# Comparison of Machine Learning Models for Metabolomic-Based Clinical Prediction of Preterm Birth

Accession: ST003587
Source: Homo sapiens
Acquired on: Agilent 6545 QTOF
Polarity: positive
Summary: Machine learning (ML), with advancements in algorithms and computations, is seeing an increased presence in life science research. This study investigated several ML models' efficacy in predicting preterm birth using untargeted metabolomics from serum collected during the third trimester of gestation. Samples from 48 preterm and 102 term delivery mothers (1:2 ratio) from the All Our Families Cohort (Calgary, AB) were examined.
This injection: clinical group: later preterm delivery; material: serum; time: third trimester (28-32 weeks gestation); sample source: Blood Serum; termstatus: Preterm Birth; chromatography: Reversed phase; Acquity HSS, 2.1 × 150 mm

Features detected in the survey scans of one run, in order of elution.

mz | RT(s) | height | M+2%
451.939 | 567 | 1.1e3 | -
666.916 | 567 | 1.0e3 | -
325.175 | 568 | 8.2e2 | -
478.291 | 568 | 2.7e3 | 16
70.991 | 568 | 1.7e3 | -
367.207 | 568 | 1.5e3 | -
667.447 | 568 | 1.0e3 | -
337.161 | 568 | 1.0e3 | -
485.144 | 568 | 1.7e3 | -
513.244 | 568 | 1.6e3 | -
258.623 | 568 | 1.1e3 | -
124.087 | 568 | 9.3e2 | -
118.122 | 569 | 1.1e3 | -
663.936 | 569 | 8.1e2 | -
387.270 | 569 | 2.4e3 | -
91.504 | 570 | 2.8e3 | -
337.103 | 570 | 2.4e3 | -
472.311 | 570 | 1.7e3 | -
526.292 | 570 | 1.1e3 | -
480.824 | 570 | 4.8e3 | -
502.291 | 571 | 1.7e3 | -
627.297 | 572 | 1.7e3 | -
289.631 | 572 | 9.2e2 | -
346.132 | 572 | 8.9e2 | -
617.464 | 572 | 8.4e2 | -
473.309 | 572 | 8.3e2 | -
642.424 | 572 | 7.9e2 | -
610.307 | 572 | 1.9e3 | -
317.171 | 572 | 1.9e3 | -
539.312 | 572 | 1.4e3 | -
287.129 | 572 | 1.1e3 | -
287.632 | 572 | 1.1e3 | -
368.114 | 572 | 1.1e3 | -
622.418 | 572 | 6.0e3 | -
279.156 | 572 | 2.5e3 | -
288.633 | 572 | 2.0e3 | -
604.290 | 572 | 1.1e3 | -
104.106 | 572 | 9.3e2 | -
943.614 | 572 | 8.1e2 | -
644.903 | 573 | 1.6e3 | -
641.923 | 573 | 1.3e3 | -
140.068 | 573 | 3.3e3 | -
260.639 | 573 | 2.3e3 | -
899.589 | 573 | 1.6e3 | -
423.197 | 573 | 6.4e3 | -
616.461 | 573 | 2.9e3 | -
590.319 | 573 | 2.3e3 | -
644.401 | 574 | 2.4e3 | -
620.412 | 574 | 1.2e3 | -
623.421 | 574 | 1.0e3 | -
568.337 | 574 | 3.7e3 | -
303.645 | 574 | 9.5e2 | -
200.200 | 574 | 9.7e2 | -
450.800 | 574 | 8.8e2 | -
291.646 | 575 | 5.3e3 | -
320.254 | 575 | 2.1e3 | -
459.814 | 575 | 8.5e2 | -
373.197 | 575 | 2.7e3 | -
184.985 | 575 | 1.0e3 | -
450.297 | 575 | 1.9e3 | -
389.264 | 575 | 7.9e2 | -
458.811 | 576 | 5.1e3 | -
622.389 | 576 | 4.2e3 | -
619.910 | 576 | 1.8e3 | -
347.160 | 577 | 9.6e2 | -
600.877 | 577 | 3.2e3 | -
168.578 | 577 | 1.3e3 | -
515.313 | 578 | 8.8e2 | -
598.398 | 578 | 1.6e3 | -
271.136 | 578 | 1.5e3 | -
600.375 | 578 | 5.8e3 | -
439.777 | 578 | 5.6e3 | -
481.276 | 578 | 2.6e3 | -
485.309 | 578 | 2.2e3 | -
313.096 | 578 | 1.4e3 | -
285.102 | 578 | 8.9e2 | -
311.126 | 578 | 8.4e2 | -
500.273 | 579 | 6.1e3 | -
258.623 | 579 | 4.0e3 | -
548.275 | 579 | 2.2e3 | -
547.284 | 579 | 2.0e3 | -
335.218 | 579 | 2.0e3 | -
363.176 | 579 | 4.2e3 | -
282.623 | 579 | 1.8e3 | -
367.207 | 579 | 1.2e3 | -
850.607 | 579 | 9.2e2 | -
572.435 | 579 | 3.0e3 | -
597.897 | 579 | 2.8e3 | -
428.285 | 579 | 1.7e3 | -
317.171 | 579 | 1.1e3 | -
448.288 | 579 | 1.0e3 | -
578.363 | 580 | 6.4e3 | -
436.798 | 580 | 4.2e3 | -
425.213 | 580 | 3.9e3 | -
524.273 | 580 | 3.3e3 | -
575.884 | 580 | 3.0e3 | -
270.623 | 580 | 2.4e3 | -
293.150 | 580 | 2.0e3 | -
334.197 | 580 | 9.9e2 | -
627.297 | 581 | 2.8e3 | -
621.280 | 581 | 8.1e2 | -
303.646 | 581 | 2.4e3 | -
530.288 | 581 | 1.2e3 | -
573.438 | 581 | 8.4e2 | -
558.292 | 581 | 1.9e3 | -
271.657 | 581 | 1.1e3 | -
855.563 | 582 | 4.2e3 | -
604.290 | 582 | 2.6e3 | 14
287.129 | 582 | 2.5e3 | -
289.631 | 582 | 2.2e3 | -
483.246 | 582 | 1.2e3 | -
619.256 | 582 | 9.1e2 | -
288.633 | 582 | 6.2e3 | -
287.632 | 582 | 3.2e3 | -
547.296 | 582 | 2.2e3 | -
592.326 | 582 | 9.9e2 | -
832.969 | 582 | 8.6e2 | -
798.978 | 582 | 5.2e3 | -
548.297 | 582 | 3.2e3 | -
807.964 | 582 | 1.1e3 | -
550.301 | 583 | 1.7e3 | -
546.795 | 583 | 1.7e3 | -
281.643 | 583 | 1.1e3 | -
289.134 | 583 | 2.1e3 | -
810.978 | 583 | 3.0e3 | -
560.799 | 583 | 8.7e2 | -
813.986 | 584 | 4.3e3 | -
200.200 | 584 | 2.9e3 | -
563.311 | 584 | 2.7e3 | -
559.296 | 584 | 1.5e3 | -
825.986 | 584 | 2.0e3 | -
560.297 | 584 | 1.6e3 | 72
563.374 | 584 | 1.4e3 | -
822.977 | 584 | 1.2e3 | -
558.794 | 584 | 8.3e2 | -
255.192 | 584 | 2.0e3 | -
806.581 | 584 | 1.5e3 | -
299.632 | 584 | 8.5e2 | -
717.448 | 585 | 9.5e2 | -
301.631 | 585 | 9.5e2 | -
300.633 | 585 | 2.0e3 | -
634.307 | 585 | 1.4e3 | -
545.860 | 585 | 8.0e2 | -
519.348 | 585 | 2.1e3 | -
972.575 | 585 | 1.4e3 | -
628.294 | 585 | 1.0e3 | -
406.271 | 586 | 1.2e3 | -
470.367 | 586 | 8.0e2 | -
431.296 | 586 | 5.5e3 | -
475.322 | 586 | 3.0e3 | -
553.871 | 587 | 4.2e3 | -
418.266 | 587 | 1.3e3 | -
695.937 | 587 | 1.2e3 | -
236.222 | 587 | 7.9e2 | -
486.297 | 587 | 8.8e2 | -
414.785 | 588 | 3.3e3 | -
219.195 | 588 | 1.9e3 | -
140.068 | 588 | 3.2e3 | -
528.409 | 588 | 2.2e3 | -
314.340 | 588 | 8.8e2 | -
307.166 | 588 | 5.9e3 | -
695.435 | 588 | 1.7e3 | -
485.962 | 588 | 1.1e3 | -
411.270 | 589 | 3.7e3 | -
454.291 | 589 | 2.4e3 | -
471.287 | 589 | 1.6e3 | -
501.330 | 589 | 8.7e2 | -
762.555 | 589 | 2.2e3 | -
320.255 | 589 | 1.2e3 | -
363.176 | 589 | 9.1e2 | -
384.259 | 589 | 9.1e2 | -
556.851 | 589 | 4.9e3 | -
273.109 | 589 | 3.5e3 | -
132.003 | 589 | 1.1e3 | -
373.197 | 589 | 8.1e2 | -
531.858 | 590 | 6.1e3 | -
471.621 | 590 | 1.1e3 | -
347.161 | 590 | 1.1e3 | -
554.874 | 590 | 8.3e2 | -
693.459 | 590 | 8.0e2 | -
437.193 | 590 | 2.3e3 | -
392.772 | 590 | 1.6e3 | -
202.590 | 590 | 1.3e3 | -
279.194 | 590 | 4.4e3 | -
249.181 | 590 | 8.7e2 | -
125.986 | 591 | 2.2e3 | -
523.847 | 591 | 1.1e3 | -
692.957 | 591 | 9.5e2 | -
469.635 | 591 | 8.5e2 | -
391.163 | 591 | 2.3e3 | -
456.946 | 591 | 1.0e3 | -
311.197 | 591 | 1.8e3 | -
379.207 | 591 | 8.0e2 | -
671.446 | 592 | 9.8e2 | -
673.422 | 592 | 2.5e3 | -
508.337 | 592 | 1.4e3 | -
453.280 | 592 | 8.3e2 | -
530.320 | 593 | 8.5e2 | -
297.146 | 593 | 1.1e3 | -
549.336 | 593 | 9.9e2 | -
535.339 | 593 | 2.4e3 | -
586.307 | 593 | 1.3e3 | -
515.312 | 593 | 1.2e3 | -
381.223 | 593 | 1.1e3 | -
603.296 | 593 | 1.0e3 | -
580.290 | 593 | 9.5e2 | -
456.611 | 594 | 1.4e3 | -
240.098 | 594 | 1.0e3 | -
673.924 | 594 | 1.9e3 | -
670.944 | 594 | 1.5e3 | -
339.213 | 594 | 3.1e3 | -
434.224 | 595 | 2.7e3 | -
719.532 | 595 | 9.2e2 | -
651.409 | 595 | 4.7e3 | -
507.367 | 595 | 8.2e2 | -
501.332 | 596 | 2.4e3 | -
649.433 | 596 | 1.5e3 | -
533.008 | 596 | 9.0e2 | -
442.271 | 596 | 8.0e2 | -
510.347 | 596 | 3.9e3 | -
373.237 | 596 | 3.0e3 | -
718.529 | 597 | 2.7e3 | -
648.931 | 597 | 2.5e3 | -
568.335 | 597 | 1.8e3 | -
441.936 | 597 | 9.8e2 | -
546.354 | 597 | 5.3e3 | 11
292.654 | 597 | 1.3e3 | -
315.193 | 597 | 1.2e3 | -
280.190 | 597 | 1.1e3 | -
317.207 | 597 | 9.7e2 | -
141.958 | 597 | 7.9e2 | -
310.155 | 598 | 1.8e3 | -
534.660 | 598 | 1.1e3 | -
484.382 | 598 | 1.4e3 | -
276.158 | 598 | 5.0e3 | -
725.490 | 598 | 1.1e3 | -
185.587 | 598 | 1.1e3 | -
294.205 | 598 | 8.0e2 | -
299.160 | 599 | 2.9e3 | -
570.354 | 599 | 2.7e3 | -
89.507 | 599 | 1.4e3 | -
479.820 | 599 | 1.3e3 | -
592.336 | 599 | 1.2e3 | -
370.257 | 599 | 1.0e3 | -
534.995 | 599 | 8.8e2 | -
629.898 | 599 | 4.3e3 | -
627.420 | 600 | 2.0e3 | -
101.950 | 600 | 1.1e3 | -
423.197 | 600 | 1.7e3 | -
485.354 | 601 | 9.6e2 | -
626.918 | 601 | 3.1e3 | -
437.210 | 601 | 1.5e3 | -
476.274 | 601 | 5.0e3 | -
519.985 | 601 | 1.4e3 | -
157.083 | 601 | 1.0e3 | -
246.623 | 602 | 3.3e3 | -
491.313 | 602 | 2.7e3 | -
479.319 | 602 | 2.3e3 | -
505.644 | 602 | 1.2e3 | -
91.007 | 602 | 1.1e3 | -
331.187 | 602 | 1.8e3 | -
142.976 | 602 | 9.4e2 | -
491.814 | 602 | 8.0e2 | -
674.503 | 602 | 2.7e3 | -
269.208 | 602 | 1.4e3 | -
68.993 | 602 | 9.5e2 | -
604.905 | 603 | 4.1e3 | -
505.309 | 603 | 1.8e3 | -
630.399 | 603 | 1.6e3 | -
495.292 | 603 | 1.6e3 | -
84.960 | 603 | 1.3e3 | -
503.657 | 603 | 1.0e3 | -
504.311 | 603 | 9.2e2 | -
523.250 | 603 | 2.0e3 | -
457.305 | 603 | 2.0e3 | -
329.208 | 603 | 1.7e3 | -
327.192 | 603 | 1.6e3 | -
675.506 | 603 | 9.2e2 | -
746.469 | 603 | 8.6e2 | -
463.341 | 603 | 8.5e2 | -
467.260 | 604 | 3.5e3 | -
503.992 | 604 | 8.3e2 | -
603.297 | 604 | 2.7e3 | -
957.630 | 605 | 1.3e3 | -
596.390 | 605 | 1.1e3 | -
962.591 | 605 | 7.9e2 | -
457.807 | 605 | 1.0e3 | -
297.146 | 605 | 4.6e3 | -
295.642 | 605 | 1.5e3 | -
799.979 | 605 | 1.2e3 | -
808.473 | 605 | 1.0e3 | -
269.643 | 605 | 9.3e2 | -
913.605 | 606 | 4.0e3 | 11
524.298 | 606 | 3.6e3 | -
526.302 | 606 | 1.9e3 | -
296.145 | 606 | 1.7e3 | -
522.794 | 606 | 1.6e3 | -
356.526 | 606 | 9.4e2 | -
277.631 | 606 | 8.4e2 | -
762.978 | 606 | 4.7e3 | -
771.963 | 606 | 1.1e3 | -
796.970 | 606 | 9.7e2 | -
595.255 | 606 | 9.5e2 | -
275.633 | 606 | 8.4e2 | -
580.290 | 606 | 2.7e3 | -
298.144 | 606 | 2.0e3 | -
276.633 | 606 | 2.0e3 | -
459.246 | 606 | 9.8e2 | -
499.347 | 607 | 1.9e3 | -
534.292 | 607 | 1.6e3 | 27
280.170 | 607 | 8.7e2 | -
790.994 | 607 | 2.2e3 | -
724.458 | 607 | 1.4e3 | -
787.985 | 607 | 9.2e2 | -
721.978 | 607 | 8.2e2 | -
540.319 | 608 | 3.3e3 | -
574.881 | 608 | 9.2e2 | -
214.216 | 608 | 1.8e3 | -
583.895 | 608 | 9.9e2 | -
292.654 | 608 | 4.6e3 | -
445.312 | 609 | 2.6e3 | -
582.892 | 609 | 4.8e3 | -
574.379 | 609 | 1.4e3 | -
597.279 | 609 | 9.4e2 | -
301.640 | 609 | 8.4e2 | -
480.307 | 609 | 8.0e2 | -
699.965 | 610 | 1.1e3 | -
869.579 | 610 | 4.7e3 | -
298.176 | 610 | 3.6e3 | -
583.394 | 610 | 3.0e3 | -
267.171 | 610 | 2.6e3 | -
585.872 | 610 | 5.8e3 | -
309.181 | 610 | 2.5e3 | -
490.634 | 610 | 1.5e3 | -
98.984 | 610 | 1.2e3 | -
864.623 | 610 | 1.0e3 | -
488.982 | 611 | 1.0e3 | -
702.944 | 611 | 1.5e3 | -
474.641 | 611 | 8.4e2 | -
68.993 | 611 | 8.3e2 | -
443.806 | 612 | 5.8e3 | -
490.969 | 612 | 1.2e3 | -
523.249 | 612 | 1.0e3 | -
700.467 | 612 | 9.8e2 | -
630.477 | 612 | 2.4e3 | -
702.443 | 612 | 2.2e3 | -
444.308 | 613 | 2.9e3 | -
365.192 | 613 | 3.9e3 | -
552.364 | 613 | 2.0e3 | -
435.293 | 613 | 1.8e3 | -
560.879 | 614 | 6.4e3 | -
525.265 | 614 | 1.2e3 | -
489.315 | 614 | 9.0e2 | -
280.654 | 614 | 3.2e3 | -
343.223 | 614 | 2.7e3 | -
447.286 | 614 | 2.0e3 | -
377.192 | 614 | 1.2e3 | -
558.401 | 614 | 8.1e2 | -
474.306 | 614 | 1.0e3 | -
475.959 | 615 | 1.9e3 | -
552.868 | 615 | 1.0e3 | -
319.223 | 615 | 3.2e3 | -
680.431 | 616 | 3.4e3 | -
554.007 | 616 | 1.0e3 | -
677.952 | 616 | 1.9e3 | -
461.283 | 617 | 2.0e3 | -
561.882 | 617 | 1.3e3 | -
570.353 | 617 | 1.1e3 | -
421.793 | 617 | 4.7e3 | -
287.197 | 617 | 3.9e3 | -
539.869 | 618 | 1.5e3 | -
413.279 | 618 | 1.3e3 | -
611.301 | 618 | 1.5e3 | -
461.618 | 618 | 1.5e3 | -
820.597 | 618 | 1.5e3 | -
431.313 | 618 | 8.7e2 | -
542.848 | 618 | 7.9e2 | -
372.273 | 619 | 1.2e3 | -
536.388 | 619 | 9.4e2 | -
459.631 | 619 | 8.3e2 | -
204.138 | 619 | 2.7e3 | -
243.134 | 619 | 1.2e3 | -
681.433 | 619 | 1.0e3 | -
538.015 | 619 | 8.3e2 | -
424.772 | 619 | 5.9e3 | -
293.207 | 619 | 1.7e3 | -
203.599 | 619 | 1.2e3 | -
422.294 | 620 | 2.1e3 | -
530.353 | 620 | 2.0e3 | -
586.450 | 620 | 1.9e3 | -
656.441 | 620 | 1.8e3 | -
539.332 | 620 | 1.6e3 | -
659.420 | 620 | 1.4e3 | -
437.192 | 620 | 1.2e3 | -
446.942 | 620 | 8.5e2 | -
259.630 | 620 | 1.8e3 | -
502.289 | 620 | 2.3e3 | -
592.409 | 621 | 2.5e3 | -
331.223 | 621 | 1.1e3 | -
537.680 | 621 | 1.0e3 | -
